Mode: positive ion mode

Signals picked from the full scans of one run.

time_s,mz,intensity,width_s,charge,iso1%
771,111.755,3.0e0,5,-,-
771,110.972,1.4e1,4,-,-
771,358.822,4.1e0,6,-,-
772,385.295,1.1e2,4,-,-
772,139.990,9.2e1,11,-,-
772,154.979,5.0e1,9,-,-
772,140.958,3.8e1,6,-,-
772,149.989,1.7e1,10,-,-
773,114.017,1.0e1,8,-,-
773,147.955,6.1e0,4,-,-
773,340.364,4.1e0,5,-,-
773,110.020,4.7e1,9,-,-
774,186.977,4.8e1,8,-,-
774,113.014,2.8e1,6,-,-
774,101.008,1.1e1,4,-,-
774,169.983,8.2e0,3,-,-
774,108.018,1.4e1,3,-,-
774,139.039,5.4e0,6,-,-
775,108.963,1.7e1,12,-,-
776,473.342,5.5e1,4,-,-
776,178.993,1.7e1,5,-,-
776,101.502,1.3e1,5,-,-
776,109.023,6.1e0,8,-,-
776,429.319,9.6e1,7,-,-
776,158.967,5.0e1,3,-,-
776,407.337,3.1e1,6,-,-
776,547.331,5.1e0,5,-,-
777,723.549,5.1e0,3,-,-
777,100.510,5.9e1,10,-,-
778,126.972,1.3e1,5,-,-
778,101.507,1.1e1,7,-,-
778,186.983,5.0e1,5,-,-
778,112.520,3.6e1,17,-,-
779,145.957,2.7e1,4,-,-
779,465.234,1.8e1,3,-,-
779,146.991,8.1e0,5,-,-
779,114.075,8.1e0,5,-,-
780,108.018,1.1e1,3,-,-
780,205.203,4.1e0,5,-,-
780,619.461,1.8e1,5,-,-
781,182.969,8.6e1,7,-,-
781,143.963,5.5e1,6,-,-
781,137.973,2.6e1,9,-,-
781,100.013,2.2e1,4,-,-
781,117.970,1.4e1,3,-,-
781,581.302,6.0e0,6,-,-
781,271.178,3.0e0,4,-,-
782,101.072,1.9e1,6,-,-
782,101.014,1.3e1,5,-,-
782,158.972,5.8e1,5,-,-
783,341.271,7.7e1,6,-,-
783,113.966,4.5e1,17,-,-
783,549.425,2.8e1,6,-,-
783,531.404,6.4e1,5,-,-
783,115.967,4.2e1,16,-,-
783,243.890,3.1e1,7,-,-
783,873.515,3.0e1,4,-,-
783,137.968,2.5e1,4,-,-
783,297.242,6.8e0,4,-,-
784,711.481,3.5e1,6,-,-
784,165.974,2.7e1,4,-,-
784,101.066,1.6e1,11,-,-
784,178.988,1.3e1,5,-,-
784,114.020,1.1e1,11,-,-
784,813.470,1.0e1,4,-,-
784,895.519,4.8e1,4,-,-
784,465.229,3.2e1,4,-,-
785,532.402,3.7e1,6,-,-
785,112.519,3.3e1,5,-,-
785,149.990,1.8e1,10,-,-
786,100.510,6.4e1,12,-,-
786,125.969,2.4e1,7,-,-
786,812.501,1.4e1,4,-,-
786,639.465,1.0e1,4,-,-
786,591.460,7.1e0,6,-,-
786,139.991,7.8e1,5,-,-
786,143.966,6.5e1,14,-,-
786,385.294,5.5e1,5,-,-
786,183.971,1.5e1,7,-,-
787,165.990,4.2e1,8,-,-
787,113.017,3.7e1,18,-,-
788,154.975,5.4e1,6,-,-
789,335.269,4.2e1,7,-,-
789,570.464,3.5e1,7,-,-
789,590.431,3.0e1,7,-,-
789,532.393,2.0e1,4,-,-
790,526.446,4.0e1,5,-,-
790,415.197,8.0e0,6,-,-
790,531.398,5.4e1,5,-,-
790,110.019,4.7e1,17,-,-
790,142.988,3.4e1,13,-,-
790,167.995,1.2e1,6,-,-
791,113.970,4.0e1,4,-,-
792,223.993,5.8e1,5,-,-
792,112.516,3.1e1,5,-,-
792,353.273,2.6e1,4,-,-
792,124.957,8.1e0,5,-,-
792,452.404,7.1e0,5,-,-
792,610.655,6.1e0,5,-,-
793,184.992,8.0e1,14,-,-
793,125.966,2.4e1,4,-,-
793,108.964,1.4e1,5,-,-
793,149.995,1.3e1,5,-,-
793,286.901,6.6e0,4,-,-
793,243.887,3.6e1,12,-,-
793,144.998,1.2e1,5,-,-
793,114.077,9.1e0,4,-,-
794,182.972,9.0e1,11,-,-
794,153.977,7.3e0,5,-,-
795,117.958,1.7e1,5,-,-
795,113.967,4.5e1,3,-,-
796,532.419,1.7e1,3,-,-
796,375.252,2.1e1,4,-,-
796,163.993,8.1e0,4,-,-
797,109.961,5.1e0,3,-,-
797,139.992,9.1e1,14,-,-
797,101.072,2.0e1,5,-,-
797,155.970,7.1e0,5,-,-
798,108.026,8.1e0,5,-,-
798,101.501,6.5e0,3,-,-
798,223.990,4.7e1,3,-,-
798,335.264,4.3e1,3,-,-
798,385.299,1.7e1,3,-,-
799,169.977,1.3e1,3,-,-
799,166.954,7.0e0,5,-,-
800,126.972,1.0e1,4,-,-
800,423.172,8.1e0,3,-,-
800,146.988,7.1e0,4,-,-
800,575.395,2.3e1,4,-,-
800,399.312,1.3e1,4,-,-
801,137.960,2.1e1,11,-,-
801,178.996,2.0e1,4,-,-
802,223.995,6.0e1,7,-,-
802,186.975,3.9e1,8,-,-
802,100.008,1.8e1,8,-,-
802,100.511,7.4e1,5,-,-
802,111.521,6.5e1,34,-,-
802,128.951,1.7e1,6,-,-
802,455.096,1.5e1,3,-,-
802,100.956,8.3e0,7,-,-
803,142.991,2.8e1,5,-,-
803,125.967,2.2e1,3,-,-
804,114.073,1.0e1,7,-,-
805,509.287,1.0e2,5,-,-
805,100.509,7.0e1,30,-,-
805,145.958,3.0e1,6,-,-
805,101.071,2.6e1,18,-,-
805,100.013,1.9e1,6,-,-
805,147.954,1.0e1,2,-,-
806,140.998,5.0e1,4,-,-
807,111.525,5.7e1,4,-,-
807,154.972,3.8e1,7,-,-
807,113.017,3.6e1,5,-,-
807,113.964,3.9e1,3,-,-
808,143.961,5.3e1,5,-,-
808,125.973,2.2e1,4,-,-
808,482.420,3.3e1,4,-,-
809,102.503,1.0e1,5,-,-
809,182.970,8.7e1,11,-,-
809,112.518,4.2e1,5,-,-
809,115.965,2.9e1,4,-,-
809,465.409,1.7e1,4,-,-
809,128.959,1.5e1,5,-,-
809,570.487,9.2e0,5,-,-
810,165.988,3.8e1,4,-,-
810,530.171,3.6e1,5,-,-
810,145.954,2.3e1,5,-,-
810,591.095,1.9e1,6,-,-
811,113.969,3.0e1,3,-,-
811,452.270,1.4e1,6,-,-
811,532.276,1.9e1,2,-,-
811,269.169,1.5e1,3,-,-
811,269.978,1.4e1,5,-,-
812,263.242,9.0e1,6,-,-
812,141.002,3.2e1,4,-,-
812,137.969,2.3e1,6,-,-
812,892.527,8.1e0,5,-,-
812,126.971,8.1e0,11,-,-
813,487.374,4.3e1,4,-,-
813,112.522,3.7e1,8,-,-
813,156.989,1.5e1,4,-,-
814,113.964,2.9e1,3,-,-
814,435.257,1.1e2,13,-,-
814,493.170,4.2e1,9,-,-
814,110.018,3.9e1,11,-,-
814,146.990,8.3e0,6,-,-
815,139.994,9.2e1,5,-,-
815,115.969,3.7e1,9,-,-
815,141.958,3.6e1,4,-,-
815,142.991,2.2e1,4,-,-
815,140.950,2.0e1,5,-,-
815,178.996,1.6e1,5,-,-
815,576.158,1.0e1,5,-,-
816,223.995,6.0e1,3,-,-
816,182.974,8.5e1,6,-,-
816,421.095,1.1e1,5,-,-
817,100.010,1.8e1,7,-,-
817,269.964,1.1e1,5,-,-
817,490.184,1.7e1,4,-,-
817,462.399,1.1e1,5,-,-
